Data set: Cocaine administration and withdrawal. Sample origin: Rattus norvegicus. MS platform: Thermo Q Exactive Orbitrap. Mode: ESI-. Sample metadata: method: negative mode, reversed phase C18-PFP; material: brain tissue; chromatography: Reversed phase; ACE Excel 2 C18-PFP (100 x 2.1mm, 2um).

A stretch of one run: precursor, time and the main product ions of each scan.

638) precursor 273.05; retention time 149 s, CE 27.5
229.09 100

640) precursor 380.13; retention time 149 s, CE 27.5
363.04 100

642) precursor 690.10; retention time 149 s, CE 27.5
499.17 100
500.21 13
272.09 11
497.13 3

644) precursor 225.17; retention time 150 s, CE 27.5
82.96 100
207.11 54
143.11 17
80.99 13
124.99 8
208.06 5
84.03 4
192.00 3
209.08 3

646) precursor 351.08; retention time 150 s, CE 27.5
307.11 100
263.08 20
333.05 17
308.09 16
289.08 13
264.14 3

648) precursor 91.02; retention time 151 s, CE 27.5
90.94 100
70.96 8
88.94 4
59.03 4

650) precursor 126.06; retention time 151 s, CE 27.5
126.02 100
125.09 16

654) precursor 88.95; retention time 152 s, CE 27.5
88.92 100
88.02 4

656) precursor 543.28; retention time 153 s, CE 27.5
414.10 100
525.17 51
355.08 43
338.12 39
397.11 37
484.12 24
526.20 17
415.25 14
356.22 8
485.12 7
398.19 7
524.35 6
352.04 5
339.16 4

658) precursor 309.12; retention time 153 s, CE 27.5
265.03 100
266.07 10

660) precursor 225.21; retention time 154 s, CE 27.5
82.94 100
207.09 53
143.03 21
80.94 15
209.09 10
125.00 10
208.12 8
84.01 5

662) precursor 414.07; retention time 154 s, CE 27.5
397.07 100
341.13 48
353.12 28
396.29 28
189.99 17
355.14 5
294.19 4
370.11 3
334.18 3
293.10 3

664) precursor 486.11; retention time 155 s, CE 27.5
295.04 100
192.09 60
376.10 17
248.98 11
468.11 9
442.20 7
251.17 6
190.09 5

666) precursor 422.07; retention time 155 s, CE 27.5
405.06 100
378.09 36
334.16 9
406.18 4

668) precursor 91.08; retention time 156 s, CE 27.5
90.92 100
70.91 9
58.98 6
88.91 3

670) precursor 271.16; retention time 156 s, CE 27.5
130.95 100
196.11 36
227.15 20
197.16 9
113.02 8
253.14 7
209.16 7
183.08 6
169.01 6
132.14 5
228.26 4
226.54 4
243.02 3

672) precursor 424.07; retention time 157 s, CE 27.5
407.05 100
406.03 28
379.09 13

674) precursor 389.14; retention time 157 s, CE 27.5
307.12 100
263.09 34
308.11 15
289.11 15
248.09 7
245.05 6
264.17 5
309.15 4
195.11 4

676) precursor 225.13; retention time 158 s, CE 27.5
83.00 100
207.04 59
143.08 30
81.07 15
125.05 10
208.21 7

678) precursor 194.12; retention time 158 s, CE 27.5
79.93 100
122.86 7
186.54 5
194.03 4

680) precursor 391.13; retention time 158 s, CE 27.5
308.10 100
307.11 33
264.16 30
309.15 15
263.08 14
290.11 14
289.18 6
246.21 6
249.07 5
310.17 5
265.22 5
231.04 4
248.09 3

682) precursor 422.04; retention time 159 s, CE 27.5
405.05 100
378.05 34
334.01 7

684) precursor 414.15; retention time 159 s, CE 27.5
355.12 100
338.08 36
397.14 11
396.34 10
341.15 3

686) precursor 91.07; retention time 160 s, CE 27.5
90.88 100
70.94 6
59.08 5
88.95 3

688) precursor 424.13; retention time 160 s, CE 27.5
407.07 100
406.06 29
379.12 10

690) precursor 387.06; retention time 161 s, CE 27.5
305.11 100
290.06 40
263.05 30
306.04 22
291.18 8
343.20 5
264.05 5
342.16 5
371.96 5
254.99 5
248.06 4
268.15 4
246.01 4
257.90 4

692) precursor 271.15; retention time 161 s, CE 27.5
130.98 100
196.09 49
227.12 36
197.09 14
112.90 11
209.05 10
253.06 7
243.11 6
227.98 5
131.88 3
198.05 3

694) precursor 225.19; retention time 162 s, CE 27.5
82.95 100
207.14 86
143.04 30
80.89 21
84.04 9
181.11 6
124.90 4
182.15 3
148.16 3
195.93 3
126.18 3
208.09 3
192.95 3

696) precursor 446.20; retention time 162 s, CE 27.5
366.14 100
429.03 18
367.15 16
364.19 16
334.10 8
430.08 4

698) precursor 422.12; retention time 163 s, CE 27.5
405.02 100
378.09 31
334.13 6

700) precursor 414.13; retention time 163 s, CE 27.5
355.10 100
338.10 34
396.19 5
282.19 3

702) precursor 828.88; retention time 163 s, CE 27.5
414.10 100
338.01 34
355.03 12
294.07 5

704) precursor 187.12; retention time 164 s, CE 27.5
186.91 100
107.02 44
80.92 27
79.82 26
107.95 2
125.14 2

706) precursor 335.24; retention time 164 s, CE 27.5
317.05 100
255.21 75
307.14 56
96.95 56
291.16 21
318.12 18
149.08 17
256.14 13
308.21 10
211.15 10
263.00 5
292.20 5
167.17 5
290.10 4

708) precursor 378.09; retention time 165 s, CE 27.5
334.15 100
361.06 81
335.17 6
362.10 4

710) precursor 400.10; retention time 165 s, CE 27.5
192.08 100
383.07 98
207.14 47
190.07 21
356.09 4

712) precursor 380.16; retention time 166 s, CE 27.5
363.04 100
362.24 15
335.07 15
364.13 13

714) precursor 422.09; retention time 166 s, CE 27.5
405.01 100
378.09 27
406.05 12
334.17 4

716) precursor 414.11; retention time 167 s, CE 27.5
355.10 100
338.01 38
396.15 7
397.05 4
282.07 3

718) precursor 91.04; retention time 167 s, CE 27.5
90.96 100
71.01 7
58.90 6
89.03 4

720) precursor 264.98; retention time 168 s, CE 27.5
192.97 100
223.02 59
237.07 51
194.01 24
159.96 18
250.00 18
191.12 14
178.01 13
205.92 11
224.07 9
172.05 9
231.10 8
189.06 8
178.98 8

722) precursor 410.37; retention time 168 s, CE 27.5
392.25 100
281.17 90
263.06 43
127.85 26
393.30 18
282.30 13
219.13 13
366.10 11
264.10 6
391.25 4
365.22 4
367.27 4
220.13 3
187.09 3

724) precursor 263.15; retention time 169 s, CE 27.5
97.96 100
116.07 53
141.95 17
187.87 10
115.15 7
243.89 6
177.96 5
179.11 5
100.03 5
201.07 4
219.00 4
245.09 3
99.00 3

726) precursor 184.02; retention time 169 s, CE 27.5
164.92 100
138.98 90
89.02 35
139.97 22
125.19 13
121.10 10
123.07 8
155.00 8
101.09 8
109.07 6
141.18 5
165.93 5
69.01 4
93.08 4

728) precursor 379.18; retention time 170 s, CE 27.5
217.05 100
334.14 14
335.11 13
361.06 12
363.09 10
218.12 8
362.11 3

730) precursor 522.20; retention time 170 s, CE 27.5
342.04 100
220.03 6
282.18 5
324.03 4
478.16 3

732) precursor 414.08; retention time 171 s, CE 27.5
355.13 100
338.18 33
396.06 7
397.11 7
337.35 3

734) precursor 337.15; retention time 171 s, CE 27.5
257.19 100
96.89 18
258.19 15
294.16 9

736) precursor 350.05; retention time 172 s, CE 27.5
306.06 100

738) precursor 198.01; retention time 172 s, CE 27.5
181.14 100

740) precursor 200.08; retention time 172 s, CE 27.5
182.95 100
182.07 24

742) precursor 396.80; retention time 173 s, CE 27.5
198.10 100

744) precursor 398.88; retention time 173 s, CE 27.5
198.00 100
199.00 66
200.05 38

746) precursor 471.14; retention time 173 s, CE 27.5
454.12 100
453.33 67
436.12 9
398.21 9
410.19 5

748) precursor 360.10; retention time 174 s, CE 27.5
270.04 100
312.08 52
198.04 23
299.95 5
341.99 5

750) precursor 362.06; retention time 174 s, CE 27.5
272.10 100
271.05 54
314.12 45
313.20 38
200.11 24
270.13 20
199.06 8
198.08 6
302.15 5
344.06 5
301.12 4
312.08 3

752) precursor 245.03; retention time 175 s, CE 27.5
201.15 100

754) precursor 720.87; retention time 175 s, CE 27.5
359.99 100
269.99 24
312.10 9

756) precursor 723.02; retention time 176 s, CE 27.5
360.00 100
361.01 52
269.97 26
271.08 11
312.04 10
361.93 6
313.16 5
294.04 3

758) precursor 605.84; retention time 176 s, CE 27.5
359.98 100
270.00 17
198.07 13
312.14 8

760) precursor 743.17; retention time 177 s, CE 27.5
653.01 100
581.06 69
563.13 14
654.15 10
491.03 9
582.00 9
270.08 9
359.99 8
291.95 7
419.07 4
380.10 3

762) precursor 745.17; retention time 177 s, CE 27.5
655.01 100
654.04 47
583.13 47
582.16 20
565.11 16
384.20 7
493.14 6
486.20 6
581.16 5
564.04 5
269.92 4
360.15 4
294.12 4
546.14 4

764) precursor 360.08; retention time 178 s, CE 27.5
270.07 100
312.04 41
197.99 21
342.05 7
324.03 6
300.10 5

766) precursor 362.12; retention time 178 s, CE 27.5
272.08 100
270.96 47
314.01 40
200.07 24
312.92 19
270.00 15
199.15 8
326.07 7
344.04 7
343.08 6
302.11 5
198.03 5
325.15 4

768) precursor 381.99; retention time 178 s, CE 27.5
351.88 100
292.02 17
363.96 14
321.78 13
346.01 9
364.99 5
337.17 4

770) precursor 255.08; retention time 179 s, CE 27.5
239.99 100
212.05 28
241.16 16
255.06 9
211.23 5
213.12 5

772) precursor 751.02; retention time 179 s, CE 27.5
375.13 100
255.11 37

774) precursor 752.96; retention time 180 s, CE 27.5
375.10 100
376.14 75
255.04 39
256.14 15
737.89 5
722.90 3

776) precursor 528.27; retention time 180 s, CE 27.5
366.18 100
334.10 32
367.19 12
390.12 6
335.11 5

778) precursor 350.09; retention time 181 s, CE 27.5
306.08 100

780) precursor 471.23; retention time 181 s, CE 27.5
309.09 100
233.15 6
277.05 3

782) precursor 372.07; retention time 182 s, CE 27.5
328.09 100
257.09 38
300.05 37
344.09 21
329.09 21
354.17 20
327.42 10
271.16 9
298.01 9
355.14 8
245.14 8
301.20 7
345.16 6
309.17 6

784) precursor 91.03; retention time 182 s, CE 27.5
90.95 100
70.86 7
58.99 5
89.02 3

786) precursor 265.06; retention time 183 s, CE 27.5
194.00 100
205.94 12
194.98 11
151.97 4
223.07 4

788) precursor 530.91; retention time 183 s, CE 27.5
265.18 100

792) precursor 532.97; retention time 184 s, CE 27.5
265.10 100
266.07 40

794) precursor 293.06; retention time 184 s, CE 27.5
249.13 100
250.03 7

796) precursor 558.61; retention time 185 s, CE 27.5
293.05 100
249.13 7
541.32 5
539.68 4
265.14 4
503.22 4
540.72 3

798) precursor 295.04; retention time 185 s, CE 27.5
250.05 100
251.01 36
249.23 16
252.13 4

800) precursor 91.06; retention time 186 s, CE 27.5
91.00 100
70.88 7
58.97 6
89.04 4

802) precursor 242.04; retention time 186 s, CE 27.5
225.02 100

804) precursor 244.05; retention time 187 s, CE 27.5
226.95 100
225.92 10
227.91 4

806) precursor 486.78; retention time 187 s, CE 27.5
241.94 100
244.02 76
243.07 22
224.95 6
226.99 4

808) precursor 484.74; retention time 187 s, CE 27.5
241.96 100
224.93 5

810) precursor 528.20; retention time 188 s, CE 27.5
366.09 100
334.10 28
367.21 13
335.21 4
390.04 4

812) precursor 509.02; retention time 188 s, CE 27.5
241.90 100
243.99 88
265.03 37
226.99 18
224.89 18
243.03 16
266.02 7
244.98 6
263.04 3

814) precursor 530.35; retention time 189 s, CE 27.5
367.14 100
366.15 33
335.15 20
368.15 13
334.22 11
511.02 8

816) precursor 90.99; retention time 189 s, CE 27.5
90.93 100
70.94 8
58.92 4
88.90 3

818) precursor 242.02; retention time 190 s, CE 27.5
224.93 100
226.03 9

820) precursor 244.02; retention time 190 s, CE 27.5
226.89 100
225.98 17
227.89 9
198.92 7
200.03 6
225.19 4

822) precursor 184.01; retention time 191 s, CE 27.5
165.05 100
138.94 79
88.91 59
165.95 24
68.89 14
109.09 14
112.05 10
140.01 9
141.18 9
153.09 7
135.16 7
163.08 6
167.91 5
101.02 5
